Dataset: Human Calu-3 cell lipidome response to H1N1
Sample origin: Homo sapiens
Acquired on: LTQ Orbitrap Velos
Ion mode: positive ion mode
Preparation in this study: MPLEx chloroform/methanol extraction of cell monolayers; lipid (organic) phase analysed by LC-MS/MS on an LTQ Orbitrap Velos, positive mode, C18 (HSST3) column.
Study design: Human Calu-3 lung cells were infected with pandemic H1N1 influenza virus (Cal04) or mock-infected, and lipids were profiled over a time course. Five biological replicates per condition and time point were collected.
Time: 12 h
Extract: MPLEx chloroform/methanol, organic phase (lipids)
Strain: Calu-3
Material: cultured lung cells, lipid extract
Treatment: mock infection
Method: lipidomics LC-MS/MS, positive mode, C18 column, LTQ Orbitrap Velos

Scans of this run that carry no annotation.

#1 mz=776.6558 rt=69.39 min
{"peaks": [[184.0318, 100], [185.0862, 14], [521.0228, 4], [588.6168, 5], [590.6871, 8], [591.6206, 9], [730.7885, 4], [740.5748, 7], [759.7595, 4], [761.0176, 3]]}

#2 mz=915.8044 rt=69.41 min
{"peaks": [[537.4681, 26], [611.3881, 65], [612.4380, 26], [633.5906, 75], [635.6141, 39], [659.4780, 41], [660.6154, 30], [855.7113, 59], [897.9734, 100], [898.8995, 42]]}

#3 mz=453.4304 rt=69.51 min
{"peaks": [[113.0930, 40], [141.1698, 35], [155.1344, 32], [169.2009, 28], [197.2020, 51], [213.2080, 21], [225.2812, 32], [263.3216, 35], [281.2479, 100], [436.4779, 19]]}

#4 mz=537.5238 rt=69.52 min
{"peaks": [[225.2509, 6], [239.2163, 9], [253.1780, 2], [263.2818, 2], [281.3173, 7], [481.5536, 3], [501.5110, 2], [519.5289, 5], [520.3171, 3], [537.5319, 100]]}

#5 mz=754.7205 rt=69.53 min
{"peaks": [[392.4169, 40], [481.4672, 31], [523.5165, 39], [613.7219, 37], [656.5569, 23], [695.5115, 100], [696.9758, 43], [736.0051, 40], [736.6851, 96], [737.5687, 73]]}

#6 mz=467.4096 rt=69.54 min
{"peaks": [[109.0698, 14], [137.0987, 21], [151.1496, 6], [155.0830, 68], [183.1419, 6], [211.2660, 15], [239.3002, 100], [409.1016, 6], [449.4330, 10], [450.3091, 4]]}

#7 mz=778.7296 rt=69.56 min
{"peaks": [[96.1018, 3], [184.0730, 100], [185.0768, 24], [186.0778, 10], [221.0592, 3], [525.0923, 3], [654.6135, 3], [665.0289, 3], [713.4786, 3], [746.9521, 3]]}

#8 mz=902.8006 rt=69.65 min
{"peaks": [[599.5677, 32], [602.5994, 17], [603.5890, 16], [621.5780, 100], [623.6611, 33], [625.5872, 23], [647.6304, 44], [649.6154, 16], [843.7892, 50], [885.8311, 80]]}

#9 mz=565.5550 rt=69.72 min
{"peaks": [[183.1934, 43], [253.2464, 61], [281.2895, 37], [313.2252, 43], [341.2995, 39], [499.5861, 61], [509.3638, 44], [548.5565, 100], [553.2521, 53], [559.2186, 46]]}

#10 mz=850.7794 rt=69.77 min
{"peaks": [[549.6143, 34], [550.5788, 100], [551.5459, 100], [576.5883, 23], [577.5851, 34], [578.5991, 33], [579.5819, 37], [604.6053, 26], [605.5796, 37], [833.8074, 50]]}

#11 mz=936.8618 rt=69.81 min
{"peaks": [[283.2827, 100], [591.9108, 20], [597.2384, 23], [684.1100, 24], [822.9095, 19], [901.0770, 19], [908.9998, 25], [918.1190, 64], [919.1542, 27], [920.0254, 29]]}

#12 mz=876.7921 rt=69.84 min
{"peaks": [[538.6426, 4], [575.6099, 28], [576.6030, 85], [577.5792, 100], [578.6686, 3], [579.7178, 3], [603.6436, 11], [604.6223, 37], [605.6287, 51], [859.8624, 49]]}

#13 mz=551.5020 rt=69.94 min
{"peaks": [[123.1505, 17], [211.2166, 13], [221.2744, 10], [238.2947, 17], [239.2061, 100], [265.2589, 9], [266.2513, 14], [267.2556, 9], [314.3024, 11], [495.3243, 15]]}

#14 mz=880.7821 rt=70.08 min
{"peaks": [[536.6016, 49], [597.5276, 41], [598.5321, 100], [599.5262, 84], [600.5126, 63], [601.6221, 38], [624.5818, 48], [625.5494, 38], [626.6733, 35], [864.8723, 60]]}

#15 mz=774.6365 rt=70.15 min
{"peaks": [[184.0107, 100], [452.4908, 2], [700.8580, 3], [714.7047, 6], [716.7196, 4], [739.4292, 3], [756.8068, 6], [757.7158, 6]]}

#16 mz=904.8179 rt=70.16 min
{"peaks": [[597.5781, 5], [599.5876, 5], [601.5620, 9], [603.5496, 9], [604.6018, 7], [605.5961, 5], [623.5524, 100], [625.5782, 42], [649.5942, 7], [887.9973, 10]]}

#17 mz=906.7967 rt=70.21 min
{"peaks": [[598.5476, 7], [600.5501, 12], [601.7183, 7], [623.5778, 44], [624.5828, 100], [625.5709, 60], [626.6437, 46], [627.6183, 19], [650.6459, 13], [651.6632, 10]]}

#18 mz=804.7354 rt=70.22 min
{"peaks": [[291.0176, 21], [301.2179, 50], [365.7828, 24], [545.2360, 86], [551.4233, 43], [690.7346, 76], [721.8142, 38], [775.1667, 53], [786.8767, 88], [791.8829, 100]]}

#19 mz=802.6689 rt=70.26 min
{"peaks": [[183.9678, 100], [485.5160, 4], [546.8416, 3], [548.6114, 4], [559.6644, 2], [560.7153, 2], [572.6324, 2], [573.5035, 2], [784.9037, 10]]}

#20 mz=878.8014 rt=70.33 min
{"peaks": [[573.6089, 16], [577.6122, 21], [578.5814, 17], [595.6544, 26], [597.6414, 45], [599.6007, 43], [601.6519, 14], [623.6586, 83], [625.8499, 15], [819.6395, 100]]}

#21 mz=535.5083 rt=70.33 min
{"peaks": [[121.1154, 16], [123.1480, 15], [137.1134, 13], [149.1098, 9], [237.2407, 14], [263.3245, 11], [281.2573, 24], [289.2845, 42], [299.3290, 10], [307.3175, 100]]}

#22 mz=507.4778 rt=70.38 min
{"peaks": [[109.1419, 14], [121.1360, 12], [135.0579, 18], [151.1150, 13], [163.1208, 17], [191.2040, 17], [205.2301, 10], [225.1046, 17], [289.2668, 52], [307.3027, 100]]}

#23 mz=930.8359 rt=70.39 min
{"peaks": [[599.6074, 29], [625.5903, 24], [629.6702, 13], [630.6143, 19], [631.6616, 17], [647.5464, 12], [649.5509, 79], [651.6490, 15], [675.6716, 29], [913.8743, 100]]}

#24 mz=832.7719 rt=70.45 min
{"peaks": [[184.1407, 75], [549.5813, 51], [550.5461, 66], [575.6885, 56], [576.7295, 49], [578.7588, 69], [579.5260, 84], [796.9211, 100], [804.6805, 59], [814.8936, 65]]}

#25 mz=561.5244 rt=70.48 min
{"peaks": [[135.0675, 25], [149.1407, 13], [163.0916, 13], [177.1158, 19], [179.2129, 9], [191.2209, 11], [249.2117, 12], [281.2557, 11], [307.2862, 100], [319.2545, 15]]}

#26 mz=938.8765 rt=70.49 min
{"peaks": [[589.6056, 37], [591.6353, 51], [609.7943, 43], [617.6599, 50], [655.5770, 89], [656.6593, 82], [665.7029, 43], [920.1493, 100], [921.1366, 85], [922.0554, 92]]}

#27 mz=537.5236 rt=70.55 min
{"peaks": [[127.1240, 41], [141.1131, 44], [166.1837, 25], [209.1908, 22], [239.2750, 100], [257.2110, 20], [282.2924, 87], [309.3474, 28], [519.4464, 50], [520.6964, 70]]}

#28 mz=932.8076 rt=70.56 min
{"peaks": [[599.7189, 29], [600.5604, 29], [627.6122, 75], [628.5734, 25], [647.5739, 60], [648.4847, 47], [649.6052, 100], [650.6890, 55], [675.6151, 26], [676.7419, 26]]}

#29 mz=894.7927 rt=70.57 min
{"peaks": [[549.6454, 100], [611.8008, 26], [614.6577, 86], [637.6005, 30], [638.3357, 41], [691.7419, 24], [796.8203, 26], [797.9264, 40], [799.3998, 30], [877.0363, 31]]}

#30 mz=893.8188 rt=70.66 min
{"peaks": [[246.2296, 25], [424.4305, 36], [562.7572, 31], [611.6100, 100], [636.7136, 34], [651.0814, 30], [653.5441, 49], [711.5115, 33], [833.4529, 26], [876.1416, 40]]}

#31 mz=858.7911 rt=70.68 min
{"peaks": [[124.9995, 3], [184.0732, 100], [185.0769, 16], [186.0777, 6]]}

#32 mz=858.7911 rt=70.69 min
{"peaks": [[547.8986, 20], [576.5215, 5], [603.5958, 79], [840.9617, 20], [841.7606, 37], [858.7915, 100]]}

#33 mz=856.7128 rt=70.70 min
{"peaks": [[124.9999, 3], [184.0732, 100], [185.0769, 10]]}

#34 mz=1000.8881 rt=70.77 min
{"peaks": [[603.7015, 97], [604.8484, 94], [718.5342, 98], [939.9977, 100], [941.1680, 51], [942.2402, 63], [965.9891, 48], [982.0647, 53], [983.1196, 76], [985.0385, 79]]}

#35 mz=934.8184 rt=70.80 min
{"peaks": [[100.1124, 21], [184.0730, 61], [283.2639, 53], [311.2944, 100], [447.8193, 12], [624.5015, 16], [630.5556, 28], [651.5322, 24], [652.5385, 46], [853.8845, 12]]}

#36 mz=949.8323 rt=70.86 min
{"peaks": [[611.4899, 38], [645.6199, 30], [647.6973, 35], [667.6846, 100], [708.8350, 47], [766.9723, 32], [888.7310, 34], [906.2340, 41], [913.9225, 41], [943.6790, 31]]}

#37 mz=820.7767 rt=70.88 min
{"peaks": [[449.2812, 8], [521.4738, 14], [547.6099, 13], [575.9476, 8], [644.4457, 6], [696.7029, 14], [777.5919, 8], [783.0483, 9], [803.2552, 9], [820.7817, 100]]}

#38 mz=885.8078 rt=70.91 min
{"peaks": [[527.5529, 14], [529.5618, 12], [545.5631, 11], [555.5228, 16], [573.5985, 10], [601.5901, 91], [603.6127, 100], [629.5730, 98], [631.7003, 9], [867.7721, 27]]}

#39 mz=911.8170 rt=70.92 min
{"peaks": [[555.5325, 14], [564.5878, 7], [573.6425, 13], [601.5236, 33], [627.6204, 19], [629.6362, 100], [630.6827, 8], [655.5444, 15], [893.8564, 53], [894.8397, 30]]}

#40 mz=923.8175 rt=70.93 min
{"peaks": [[269.2986, 29], [315.2803, 31], [591.6534, 58], [639.7784, 92], [641.6665, 35], [653.5626, 28], [824.4755, 24], [880.9703, 26], [887.9698, 35], [905.8740, 100]]}

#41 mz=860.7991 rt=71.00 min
{"peaks": [[95.0860, 5], [97.1013, 3], [121.1013, 3], [123.1168, 3], [125.0003, 3], [184.0732, 100], [185.0766, 15], [186.0777, 10]]}

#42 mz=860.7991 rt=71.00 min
{"peaks": [[529.5460, 7], [530.5469, 13], [576.5825, 17], [577.6495, 14], [578.6410, 28], [603.5815, 44], [604.5697, 100], [606.7463, 5], [842.8131, 32], [843.8376, 7]]}

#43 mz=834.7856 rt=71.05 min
{"peaks": [[549.7139, 35], [550.6691, 21], [552.6858, 16], [561.7058, 32], [565.7740, 20], [577.6276, 28], [578.6854, 100], [579.7490, 17], [816.7983, 30], [817.9060, 58]]}

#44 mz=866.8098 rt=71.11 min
{"peaks": [[201.2188, 4], [313.2910, 16], [369.3738, 9], [371.3927, 8], [537.5725, 100], [563.7351, 10], [611.6749, 67], [625.6738, 25], [627.6406, 17], [849.8097, 20]]}

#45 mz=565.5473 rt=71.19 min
{"peaks": [[135.1699, 21], [191.1783, 24], [239.2435, 42], [253.2737, 47], [281.3227, 56], [283.3311, 21], [291.2653, 33], [307.2884, 59], [308.3348, 100], [309.3709, 79]]}

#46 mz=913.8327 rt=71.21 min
{"peaks": [[535.5895, 12], [563.7010, 21], [565.6040, 23], [611.5667, 11], [615.5789, 11], [643.4581, 12], [853.8882, 27], [854.8431, 14], [895.8862, 31], [896.9045, 100]]}

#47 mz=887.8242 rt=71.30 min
{"peaks": [[557.6560, 26], [577.5624, 32], [603.5636, 73], [604.7350, 28], [605.4661, 19], [631.7565, 100], [632.7048, 65], [633.7354, 30], [869.9950, 14], [871.0173, 26]]}

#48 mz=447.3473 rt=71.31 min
{"peaks": [[141.1393, 32], [289.1543, 100], [307.3014, 29], [351.2122, 17], [411.3523, 39], [416.2706, 13], [430.3423, 19], [431.2563, 42], [433.1182, 28], [436.0681, 17]]}

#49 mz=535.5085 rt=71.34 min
{"peaks": [[123.0683, 23], [141.1705, 44], [219.1883, 20], [225.2002, 51], [237.2899, 39], [263.2896, 33], [281.3012, 100], [295.2634, 39], [391.4197, 18], [519.1909, 57]]}

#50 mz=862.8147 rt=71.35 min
{"peaks": [[537.5853, 18], [552.5404, 29], [566.0674, 17], [577.5886, 38], [578.6851, 27], [579.5756, 26], [588.9955, 36], [591.8151, 37], [606.6219, 33], [845.8051, 100]]}

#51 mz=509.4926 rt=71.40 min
{"peaks": [[112.9788, 7], [127.1564, 20], [183.0722, 40], [197.0003, 9], [225.2645, 7], [263.1791, 7], [267.2465, 14], [269.3398, 7], [281.3432, 100], [347.2527, 12]]}

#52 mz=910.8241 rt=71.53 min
{"peaks": [[565.7075, 36], [599.6131, 9], [600.5444, 8], [625.6459, 25], [626.5957, 10], [627.5771, 24], [628.6210, 20], [653.5598, 30], [893.8423, 32], [910.8331, 100]]}

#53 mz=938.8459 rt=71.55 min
{"peaks": [[589.6013, 14], [591.7096, 15], [592.6388, 34], [593.6387, 34], [639.7136, 12], [652.6366, 5], [653.7652, 14], [655.6423, 10], [920.8762, 6], [921.9135, 100]]}

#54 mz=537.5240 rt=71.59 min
{"peaks": [[99.0719, 14], [141.1262, 32], [225.2019, 78], [239.2745, 26], [257.3018, 15], [263.2890, 60], [281.3022, 100], [297.3291, 34], [315.3164, 13], [519.5378, 14]]}

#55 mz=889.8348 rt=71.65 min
{"peaks": [[95.0847, 14], [184.0730, 100], [308.7625, 13], [362.7895, 13], [589.4948, 16], [595.5502, 14], [672.7432, 12], [715.4289, 14], [842.5582, 13], [844.8065, 14]]}

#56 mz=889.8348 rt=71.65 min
{"peaks": [[531.6611, 31], [577.4704, 36], [604.6401, 100], [606.5615, 37], [607.6890, 42], [632.9040, 61], [633.7477, 69], [664.6805, 29], [871.9528, 48], [872.8911, 40]]}

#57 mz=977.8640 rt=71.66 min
{"peaks": [[464.3889, 35], [574.3962, 100], [575.4624, 26], [669.5437, 44], [695.5605, 63], [721.4415, 41], [917.7690, 45], [941.9233, 25], [959.0684, 31], [959.9498, 31]]}

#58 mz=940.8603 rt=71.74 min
{"peaks": [[591.6487, 13], [592.7043, 13], [593.5234, 8], [613.6268, 8], [655.7238, 10], [656.6458, 9], [659.7162, 9], [684.6891, 8], [922.9431, 14], [923.8906, 100]]}

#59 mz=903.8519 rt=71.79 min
{"peaks": [[289.1976, 6], [577.6848, 10], [578.5122, 9], [602.6169, 12], [603.5764, 35], [604.5572, 100], [630.4231, 9], [632.7013, 6], [868.7979, 19], [886.8738, 47]]}

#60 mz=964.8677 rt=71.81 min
{"peaks": [[259.2254, 34], [615.3912, 45], [680.5538, 46], [681.7045, 45], [683.7787, 37], [769.6737, 43], [896.6218, 34], [922.0002, 34], [928.5824, 53], [948.0839, 100]]}

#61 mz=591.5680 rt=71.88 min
{"peaks": [[136.0632, 15], [137.1337, 17], [209.1857, 17], [265.1824, 15], [289.3161, 35], [290.3174, 79], [291.3427, 19], [308.2856, 100], [309.2573, 66], [323.3133, 17]]}

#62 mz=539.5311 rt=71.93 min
{"peaks": [[99.1326, 36], [222.2265, 9], [225.1722, 57], [226.2171, 12], [257.2161, 23], [259.2669, 21], [270.3093, 26], [281.2239, 73], [282.2538, 100], [298.3353, 27]]}

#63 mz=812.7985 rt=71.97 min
{"peaks": [[184.0604, 17], [263.1889, 16], [353.2936, 25], [488.2197, 26], [489.3380, 35], [646.6599, 20], [690.4718, 16], [785.7452, 28], [794.5492, 100], [795.9844, 28]]}

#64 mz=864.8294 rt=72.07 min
{"peaks": [[315.1889, 18], [453.1485, 12], [495.5497, 31], [563.5999, 28], [565.6411, 73], [590.6818, 41], [621.6430, 68], [660.6429, 72], [745.0450, 18], [807.8859, 100]]}

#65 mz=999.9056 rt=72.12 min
{"peaks": [[308.3679, 50], [406.0688, 40], [545.3661, 42], [745.8867, 46], [881.9211, 71], [915.0977, 67], [935.3263, 41], [941.0220, 40], [981.3204, 100], [982.1714, 96]]}

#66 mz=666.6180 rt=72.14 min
{"peaks": [[284.2629, 25], [286.2678, 28], [301.2506, 38], [311.3448, 69], [395.4547, 32], [441.5144, 24], [599.7998, 54], [648.1265, 32], [648.7690, 62], [649.4760, 100]]}

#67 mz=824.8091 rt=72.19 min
{"peaks": [[95.1170, 3], [120.9903, 4], [184.0731, 100], [251.0608, 3], [251.0791, 4], [267.0027, 4], [354.9124, 4], [504.4597, 3], [551.5067, 6], [761.2095, 4]]}

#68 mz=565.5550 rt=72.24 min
{"peaks": [[165.1492, 17], [197.1679, 19], [220.1385, 16], [225.2846, 22], [239.2953, 32], [282.3478, 25], [291.3285, 67], [309.3701, 100], [547.7800, 34], [548.5583, 25]]}

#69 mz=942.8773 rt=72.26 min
{"peaks": [[591.6105, 5], [592.6339, 10], [593.6927, 10], [643.6685, 7], [658.6998, 6], [659.7219, 8], [685.7317, 7], [686.6987, 7], [924.9006, 16], [925.9008, 100]]}

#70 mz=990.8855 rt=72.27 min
{"peaks": [[101.9901, 41], [398.9979, 100], [546.9872, 42], [580.1037, 44], [624.5139, 56], [638.9720, 44], [668.4915, 43], [686.6167, 51], [708.5987, 76], [832.8621, 44]]}

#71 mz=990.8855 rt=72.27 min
{"peaks": [[623.5831, 56], [624.5455, 23], [625.6386, 42], [645.6207, 14], [679.7138, 31], [707.7377, 100], [708.7419, 44], [709.7372, 52], [710.6890, 33], [733.6541, 16]]}

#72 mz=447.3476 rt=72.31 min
{"peaks": [[141.1363, 70], [288.3540, 12], [289.1894, 100], [307.2405, 31], [336.2168, 4], [387.0795, 4], [388.2805, 6], [389.1895, 3], [429.2426, 14], [430.4195, 4]]}

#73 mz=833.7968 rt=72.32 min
{"peaks": [[184.0732, 100], [185.0769, 28], [186.0774, 15], [257.2470, 5], [271.2636, 3], [543.7448, 2], [561.6229, 2]]}

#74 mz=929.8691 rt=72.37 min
{"peaks": [[464.5321, 10], [587.7078, 9], [601.7814, 10], [645.7262, 9], [673.7415, 41], [687.7114, 14], [853.6387, 10], [911.6055, 25], [912.9374, 18], [929.8674, 100]]}

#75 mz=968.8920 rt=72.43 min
{"peaks": [[135.1171, 23], [140.1053, 25], [184.0729, 100], [387.2009, 25], [410.0540, 28], [422.8633, 23], [461.1832, 23], [770.1153, 23], [776.5941, 26], [886.4066, 26]]}

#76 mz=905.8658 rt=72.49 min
{"peaks": [[543.5485, 99], [607.2404, 76], [621.1309, 100], [623.6743, 54], [646.3984, 57], [683.8329, 79], [766.1189, 74], [847.3107, 43], [869.6384, 76], [873.6815, 80]]}

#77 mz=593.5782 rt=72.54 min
{"peaks": [[254.3091, 27], [281.3318, 49], [282.3088, 70], [309.3700, 100], [310.3347, 75], [318.3311, 39], [319.3746, 29], [323.3302, 41], [335.4116, 37], [336.4083, 72]]}

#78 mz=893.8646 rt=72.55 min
{"peaks": [[563.7484, 16], [564.7723, 15], [566.7754, 28], [592.8065, 26], [593.7256, 44], [594.7474, 36], [618.9448, 22], [619.7224, 26], [875.9623, 37], [876.8877, 100]]}

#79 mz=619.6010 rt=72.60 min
{"peaks": [[135.1015, 32], [252.1269, 24], [307.3618, 23], [308.2383, 22], [309.3713, 36], [323.1564, 29], [337.3826, 26], [363.2889, 100], [377.4629, 32], [601.7531, 42]]}

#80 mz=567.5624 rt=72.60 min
{"peaks": [[128.1696, 28], [155.1689, 30], [169.2069, 38], [211.2551, 27], [254.3124, 34], [292.3292, 49], [298.3102, 44], [309.3150, 31], [310.3060, 100], [311.3613, 22]]}

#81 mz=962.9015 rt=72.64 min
{"peaks": [[577.5933, 35], [578.5872, 90], [579.5797, 65], [634.6282, 17], [661.6868, 39], [662.7021, 83], [663.6824, 100], [688.7159, 59], [689.6688, 71], [945.9380, 77]]}

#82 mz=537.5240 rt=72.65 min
{"peaks": [[123.1230, 7], [155.1952, 7], [183.1517, 7], [239.2096, 13], [257.2558, 6], [263.3160, 15], [281.2184, 100], [297.2512, 26], [519.4056, 14], [520.2919, 10]]}

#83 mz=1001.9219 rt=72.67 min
{"peaks": [[553.5875, 62], [565.7571, 100], [607.1207, 26], [633.6050, 38], [719.6034, 81], [737.9667, 29], [819.1127, 38], [939.0173, 56], [973.9518, 38], [982.8767, 76]]}

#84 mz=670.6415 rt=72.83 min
{"peaks": [[251.0813, 44], [374.2903, 56], [391.4078, 64], [500.4117, 35], [611.7916, 47], [613.5203, 41], [615.5416, 93], [652.9222, 35], [653.7510, 100], [655.0053, 39]]}

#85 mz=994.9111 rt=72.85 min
{"peaks": [[625.7552, 7], [627.6310, 7], [645.7068, 13], [648.0617, 17], [648.7488, 16], [649.7503, 25], [710.7036, 8], [711.7164, 9], [737.8784, 12], [978.0009, 100]]}

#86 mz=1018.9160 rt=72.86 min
{"peaks": [[623.6661, 76], [624.6439, 39], [651.6524, 47], [673.8137, 100], [733.7505, 38], [735.7637, 71], [736.8002, 56], [737.7378, 36], [738.8037, 40], [1002.0896, 100]]}

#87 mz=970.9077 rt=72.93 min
{"peaks": [[601.5478, 76], [602.5096, 26], [621.5801, 21], [631.6709, 16], [640.6282, 18], [688.8085, 13], [714.9095, 25], [952.8110, 99], [953.9115, 100], [954.5654, 16]]}

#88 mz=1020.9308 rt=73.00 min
{"peaks": [[663.6949, 8], [671.7612, 5], [673.7209, 29], [721.7113, 10], [737.7676, 8], [738.9482, 4], [960.8541, 5], [981.3114, 4], [1002.1942, 9], [1003.9807, 100]]}

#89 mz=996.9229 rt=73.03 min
{"peaks": [[648.8270, 10], [649.7372, 15], [685.6746, 8], [936.6940, 38], [938.1757, 9], [940.3585, 11], [952.5153, 8], [978.1063, 33], [979.1028, 62], [979.9558, 100]]}

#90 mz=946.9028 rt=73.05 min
{"peaks": [[590.6266, 8], [591.6545, 7], [645.6693, 9], [646.6566, 30], [647.6693, 40], [661.6461, 7], [672.6951, 9], [673.6791, 17], [675.7819, 8], [929.9263, 100]]}

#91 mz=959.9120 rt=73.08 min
{"peaks": [[604.7342, 32], [632.6683, 31], [658.6617, 27], [659.6517, 20], [660.6913, 60], [686.6905, 41], [688.9415, 24], [901.9791, 23], [941.7886, 25], [943.0325, 100]]}

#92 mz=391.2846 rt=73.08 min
{"peaks": [[149.0503, 65], [159.9878, 7], [243.2607, 13], [261.0744, 9], [279.2650, 100], [325.3791, 14], [331.2227, 12], [335.1605, 11], [363.2349, 9], [373.3654, 57]]}

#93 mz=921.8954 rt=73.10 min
{"peaks": [[593.6777, 15], [620.7831, 19], [621.6779, 21], [622.7024, 22], [639.7434, 12], [647.6982, 33], [648.8127, 28], [650.6663, 12], [903.8556, 23], [904.8687, 100]]}

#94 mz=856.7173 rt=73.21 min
{"peaks": [[184.1028, 100], [292.7296, 16], [451.5244, 21], [455.3813, 15], [517.4866, 12], [526.5425, 22], [754.7898, 16], [769.4662, 30], [826.8378, 55], [837.2112, 16]]}

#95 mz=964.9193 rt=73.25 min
{"peaks": [[577.5312, 36], [578.5498, 90], [579.5659, 91], [662.7513, 16], [663.6818, 39], [664.6804, 85], [665.6954, 100], [690.6829, 77], [691.6852, 90], [948.0586, 24]]}

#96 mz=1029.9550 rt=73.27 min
{"peaks": [[329.3056, 22], [367.4030, 20], [667.3610, 24], [677.8499, 31], [701.7216, 30], [959.0989, 31], [971.9735, 21], [999.9491, 100], [1012.1582, 37], [1013.3059, 50]]}

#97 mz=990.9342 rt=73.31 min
{"peaks": [[578.6108, 33], [579.5911, 20], [604.5965, 40], [605.6062, 38], [689.7136, 36], [690.7167, 91], [691.6882, 100], [716.7626, 23], [717.7500, 28], [973.9844, 39]]}

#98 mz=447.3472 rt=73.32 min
{"peaks": [[141.0626, 62], [167.0359, 2], [287.8305, 3], [289.1264, 100], [307.2365, 27], [389.4261, 2], [401.4756, 2], [429.4421, 14]]}

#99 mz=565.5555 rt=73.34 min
{"peaks": [[235.2885, 30], [253.2016, 90], [282.2774, 43], [291.0703, 34], [297.3724, 60], [327.3623, 59], [505.4595, 49], [537.2847, 37], [547.5300, 63], [548.6298, 100]]}

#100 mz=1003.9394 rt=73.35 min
{"peaks": [[311.2190, 22], [605.3145, 23], [609.6226, 20], [619.7059, 24], [635.6232, 19], [670.7648, 42], [675.7477, 100], [676.8013, 42], [721.7391, 23], [985.5348, 19]]}

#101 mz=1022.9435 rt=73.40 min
{"peaks": [[673.7698, 17], [675.7490, 10], [676.7711, 14], [677.7969, 24], [723.7107, 8], [739.8156, 11], [962.8910, 7], [984.6757, 7], [1004.2635, 9], [1005.9075, 100]]}

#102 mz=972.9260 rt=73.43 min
{"peaks": [[437.2628, 26], [603.6837, 46], [604.4736, 40], [688.7994, 39], [690.7136, 26], [716.8043, 48], [933.8561, 44], [935.7600, 26], [954.7849, 100], [955.8740, 65]]}

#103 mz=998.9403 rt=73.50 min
{"peaks": [[631.6992, 31], [645.8590, 12], [648.7083, 16], [649.8384, 13], [671.8671, 20], [699.7523, 15], [970.0729, 11], [980.0365, 30], [980.9924, 95], [981.9325, 100]]}

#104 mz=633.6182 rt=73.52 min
{"peaks": [[247.1863, 2], [267.3325, 3], [295.2957, 2], [323.1898, 2], [359.4180, 2], [377.4453, 7], [549.3915, 3], [590.5392, 2], [615.6452, 6], [633.6144, 100]]}

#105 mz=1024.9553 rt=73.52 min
{"peaks": [[95.0858, 45], [184.0727, 100], [280.3403, 37], [297.9646, 42], [390.9898, 35], [434.7447, 40], [475.1880, 42], [475.2666, 35], [820.6974, 38], [855.2236, 38]]}

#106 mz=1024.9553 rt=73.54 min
{"peaks": [[612.5417, 10], [631.6205, 5], [675.7183, 15], [676.7967, 21], [677.8118, 20], [739.8403, 4], [964.9434, 7], [1006.2850, 22], [1007.3188, 36], [1008.0004, 100]]}

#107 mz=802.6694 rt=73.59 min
{"peaks": [[184.1147, 77], [250.1758, 38], [560.5374, 38], [574.6804, 49], [742.8490, 49], [770.5118, 54], [774.4319, 48], [780.7346, 66], [784.2374, 100], [784.9253, 71]]}

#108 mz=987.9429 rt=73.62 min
{"peaks": [[339.2687, 11], [576.3633, 16], [604.4963, 49], [660.8622, 21], [687.6537, 20], [688.7261, 100], [690.7531, 28], [928.5143, 12], [970.2932, 25], [971.0873, 55]]}

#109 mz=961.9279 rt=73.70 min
{"peaks": [[311.2490, 27], [578.5394, 35], [585.5285, 32], [662.7939, 69], [673.6661, 31], [687.6337, 30], [873.7057, 27], [900.7351, 34], [944.1113, 79], [945.0077, 100]]}

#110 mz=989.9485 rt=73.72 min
{"peaks": [[661.6669, 23], [662.8655, 29], [688.9979, 21], [689.9495, 29], [690.6494, 39], [716.6188, 33], [733.8635, 29], [743.5842, 46], [971.7900, 100], [972.9580, 38]]}

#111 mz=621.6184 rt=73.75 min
{"peaks": [[183.1895, 29], [249.2189, 28], [281.3414, 28], [297.2850, 21], [309.3459, 27], [335.2480, 18], [337.3554, 41], [365.3877, 42], [378.3215, 23], [565.3455, 100]]}

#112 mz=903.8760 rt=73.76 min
{"peaks": [[551.6307, 10], [565.6743, 8], [605.6606, 4], [619.6558, 18], [635.8583, 4], [647.6656, 100], [661.6896, 4], [675.7836, 9], [847.0247, 4], [861.8677, 6]]}

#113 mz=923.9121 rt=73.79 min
{"peaks": [[578.6663, 28], [623.7056, 54], [649.7596, 61], [650.6863, 57], [678.8315, 44], [811.2717, 24], [864.7178, 28], [905.0797, 44], [905.9956, 100], [906.9921, 95]]}

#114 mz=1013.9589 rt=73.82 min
{"peaks": [[603.8594, 31], [604.5533, 45], [686.7327, 35], [688.5992, 31], [713.7280, 48], [714.7200, 45], [953.8331, 43], [995.4247, 79], [996.1481, 100], [997.0875, 84]]}

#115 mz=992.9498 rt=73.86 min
{"peaks": [[577.6105, 30], [578.5930, 100], [579.6305, 49], [606.6265, 36], [607.7198, 35], [691.7816, 61], [692.7710, 87], [693.7620, 96], [718.7842, 51], [719.7892, 72]]}

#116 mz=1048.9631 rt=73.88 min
{"peaks": [[654.6724, 37], [680.8041, 44], [743.8856, 38], [763.7046, 40], [766.3685, 75], [767.1351, 72], [1006.1730, 54], [1008.2709, 58], [1031.5826, 100], [1039.8984, 37]]}

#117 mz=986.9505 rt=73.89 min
{"peaks": [[601.6475, 6], [603.6581, 30], [631.6939, 8], [659.7534, 8], [661.7596, 6], [687.7076, 100], [713.7556, 10], [715.5696, 13], [968.8159, 12], [969.9446, 51]]}

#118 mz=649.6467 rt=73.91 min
{"peaks": [[223.1113, 17], [239.2206, 24], [375.4348, 15], [392.6731, 17], [393.4465, 26], [593.6343, 25], [608.5477, 20], [631.5814, 100], [632.5954, 39], [633.3932, 17]]}
